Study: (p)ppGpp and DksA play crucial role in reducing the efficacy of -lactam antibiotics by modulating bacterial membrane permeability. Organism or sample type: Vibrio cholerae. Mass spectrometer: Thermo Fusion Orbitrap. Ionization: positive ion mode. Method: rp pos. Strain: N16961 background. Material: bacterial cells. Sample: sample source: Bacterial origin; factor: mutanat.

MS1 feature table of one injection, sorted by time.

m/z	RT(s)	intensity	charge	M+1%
399.260	432	5.5e3	-	-
134.959	432	4.1e3	-	-
235.191	432	4.0e3	-	-
207.136	432	3.9e3	-	-
181.002	432	3.9e3	-	-
141.091	433	1.2e4	-	-
235.094	433	7.9e3	-	-
138.055	433	7.1e3	-	-
192.944	433	7.1e3	-	-
244.886	433	5.6e3	-	-
220.178	433	4.8e3	-	-
126.055	433	4.6e3	-	-
255.196	433	4.5e3	-	-
118.094	433	4.4e3	-	-
171.063	433	4.1e3	-	-
330.239	435	1.3e4	-	-
128.107	435	6.1e3	-	-
108.081	435	5.4e3	-	-
104.071	435	4.3e3	-	-
186.157	435	3.8e3	-	-
141.054	435	3.4e3	-	-
171.174	435	3.2e3	-	-
443.766	437	2.9e4	-	-
236.678	437	1.9e4	-	-
313.214	437	6.9e3	-	-
181.086	437	4.8e3	-	-
521.136	437	4.4e3	-	-
145.122	437	4.1e3	-	-
110.105	437	3.9e3	-	-
167.107	439	1.8e4	-	-
379.223	439	1.3e4	-	-
169.086	439	9.9e3	-	-
171.102	439	9.7e3	-	-
431.250	439	6.5e3	-	-
307.190	439	6.2e3	-	-
137.060	439	5.6e3	-	-
175.111	439	3.9e3	-	-
318.159	439	3.8e3	-	-
148.976	440	1.7e4	-	-
572.293	440	1.4e4	-	-
225.182	440	1.0e4	-	-
215.143	440	6.3e3	-	-
165.925	440	6.0e3	-	-
137.030	440	5.2e3	-	-
167.070	440	3.5e3	-	-
225.110	440	3.4e3	-	-
372.106	442	9.1e3	-	-
593.843	442	7.1e3	-	-
151.075	442	4.6e3	-	-
158.963	442	4.5e3	-	-
207.159	442	4.4e3	-	-
375.095	442	4.2e3	-	-
225.147	442	3.8e3	-	-
213.073	444	1.0e4	-	-
157.086	444	9.2e3	-	-
479.143	444	7.6e3	-	-
241.180	444	4.9e3	-	-
271.169	444	4.8e3	-	-
223.094	444	4.7e3	-	-
153.007	444	4.6e3	-	-
164.136	444	4.5e3	-	-
257.211	444	4.4e3	-	-
298.082	444	4.3e3	-	-
185.190	444	4.2e3	-	-
150.016	444	3.8e3	-	-
330.239	446	2.3e4	-	-
102.091	446	2.2e4	-	-
129.091	446	2.0e4	-	-
284.267	446	7.5e3	-	-
211.133	446	6.7e3	-	-
226.159	446	6.6e3	-	-
187.071	446	4.3e3	-	-
299.198	446	4.1e3	-	-
217.107	447	2.8e4	-	-
253.216	447	7.4e3	-	-
217.047	447	7.2e3	-	-
113.019	447	6.8e3	-	-
142.949	447	6.3e3	-	-
225.111	447	5.2e3	-	-
179.105	447	4.3e3	-	-
122.089	447	3.8e3	-	-
195.064	447	3.5e3	-	-
279.170	449	1.5e4	-	-
195.088	449	1.5e4	-	-
120.981	449	1.4e4	-	-
279.120	449	6.9e3	-	-
136.076	449	5.8e3	-	-
149.096	449	5.0e3	-	-
237.185	449	4.5e3	-	-
222.113	449	4.5e3	-	-
178.036	449	4.1e3	-	-
167.023	449	4.0e3	-	-
205.086	451	1.3e4	-	-
182.081	451	7.9e3	-	-
271.115	451	6.7e3	-	-
565.321	451	5.9e3	-	-
308.862	451	5.8e3	-	-
206.067	451	5.2e3	-	-
118.050	451	3.7e3	-	-
302.207	453	1.4e4	-	-
